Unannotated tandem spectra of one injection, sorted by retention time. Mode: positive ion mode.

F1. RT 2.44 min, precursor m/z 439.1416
119.0523 3
145.1006 2
157.1004 3
161.0593 6
173.0958 4
185.0961 5
189.0542 3
191.0688 3
201.0910 10
213.0905 4
219.1005 3
229.0857 11
377.1234 6
439.1418 100

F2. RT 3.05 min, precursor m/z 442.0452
246.0479 5
262.9871 48
280.9975 18
331.9974 3
350.0070 3
359.9919 100
378.0034 4
419.0282 5

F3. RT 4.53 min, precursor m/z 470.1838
121.0318 21
275.0910 4
298.1193 3
305.1011 5
326.1142 12
343.1168 6
344.1245 3
407.1149 4
425.1255 100

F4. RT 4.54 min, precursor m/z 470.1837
121.0318 21
270.1241 3
275.0914 4
298.1195 3
305.1018 4
326.1141 12
343.1172 4
407.1144 3
425.1255 100

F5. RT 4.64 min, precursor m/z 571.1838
121.0318 43
243.1009 7
253.1217 11
254.1295 8
259.0960 10
267.1010 6
281.1170 6
282.1244 25
289.1063 12
299.1273 9
310.1192 9
327.1224 8
345.1135 10
409.1306 100

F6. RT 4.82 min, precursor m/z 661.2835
448.1469 74
450.1606 11
476.1798 3
493.1810 60
494.1888 100
587.2471 6
617.2569 5
631.2725 37
661.2831 64

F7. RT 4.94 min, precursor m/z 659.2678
160.0732 3
362.1099 3
363.1167 5
448.1461 64
466.1961 6
490.1571 10
491.1656 30
492.1733 96
611.2459 3
629.2571 100
659.2676 90

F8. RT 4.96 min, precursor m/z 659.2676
88.8940 3
91.9725 3
320.1006 3
363.1184 5
448.1472 59
459.7177 4
466.1935 6
490.1577 10
491.1645 31
492.1730 91
516.0242 4
611.2431 8
629.2571 100
659.2676 81

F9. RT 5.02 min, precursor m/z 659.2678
362.1110 3
363.1180 6
418.1354 3
448.1469 100
490.1589 5
491.1658 43
492.1735 82
629.2563 21
659.2672 47

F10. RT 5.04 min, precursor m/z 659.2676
363.1184 6
418.1351 3
448.1471 100
474.1638 3
490.1581 10
491.1652 48
492.1732 93
522.1822 3
629.2563 36
659.2670 68

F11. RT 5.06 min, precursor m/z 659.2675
363.1181 3
448.1465 71
466.1947 5
490.1578 13
491.1664 41
492.1736 77
611.2497 5
629.2567 96
659.2672 100

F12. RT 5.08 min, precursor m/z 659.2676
363.1175 5
418.1370 3
448.1469 88
490.1592 6
491.1655 44
492.1735 100
629.2567 38
659.2676 58

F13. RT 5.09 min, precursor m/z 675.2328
72.0040 3
336.0466 3
361.0695 9
464.1219 4
482.1608 23
483.1425 5
500.1681 4
506.1223 4
507.1412 7
508.1447 6
627.2087 7
645.2225 100
675.2334 19

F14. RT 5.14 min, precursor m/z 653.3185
164.0705 35
262.1079 10
277.1179 100
291.1355 15
303.1345 12
321.1443 32
398.2076 17
416.2172 31
440.1792 33
486.2219 21
561.2710 24
587.2878 12
605.2966 36
623.3058 20

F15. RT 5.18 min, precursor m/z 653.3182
164.0702 44
262.1060 13
277.1176 100
279.1335 13
291.1345 16
321.1433 36
398.2070 17
416.2160 47
440.1790 42
460.2450 19
486.2250 24
561.2721 25
605.2965 49
623.3091 40

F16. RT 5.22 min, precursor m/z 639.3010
305.1135 7
306.1158 7
307.1270 7
382.1770 10
400.1856 66
408.1534 8
426.1654 22
452.1801 30
470.1909 100
591.2711 22
608.7371 7
609.2520 13
621.2871 19
639.2943 23

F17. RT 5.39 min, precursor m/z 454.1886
121.0318 25
243.1017 4
253.1221 5
259.0964 6
267.1024 3
281.1157 4
282.1243 12
289.1064 6
299.1277 5
310.1189 5
327.1212 4
345.1139 9
391.1210 4
409.1308 100

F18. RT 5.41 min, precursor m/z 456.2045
121.0318 22
256.1451 5
261.1113 6
283.1326 3
284.1402 10
291.1220 9
312.1350 13
329.1382 6
330.1452 4
347.1296 3
393.1355 4
411.1464 100

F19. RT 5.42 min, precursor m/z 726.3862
70.0656 17
88.8669 3
131.0491 6
148.1119 28
154.1076 4
200.1072 8
205.2185 4
228.1024 5
371.2037 3
428.1225 3
698.3858 5
726.3849 100

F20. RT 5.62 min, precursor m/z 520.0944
135.0437 6
369.0991 18
381.1033 4
387.1108 100
399.1105 19
405.1230 20
410.1270 4
417.1218 22
467.0694 8
479.0666 21
497.0776 95
515.0901 14
520.0961 6

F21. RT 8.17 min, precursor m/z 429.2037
81.0706 3
95.0861 4
145.0260 9
165.0909 18
307.1664 100
359.0277 7
429.2050 11

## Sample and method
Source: Podocarpus macrophyllus
Instrument: Orbitrap Fusion
Setting: botanical garden, adult live plants
Material: flower
Dataset: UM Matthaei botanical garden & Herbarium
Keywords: Plant peptides
MassIVE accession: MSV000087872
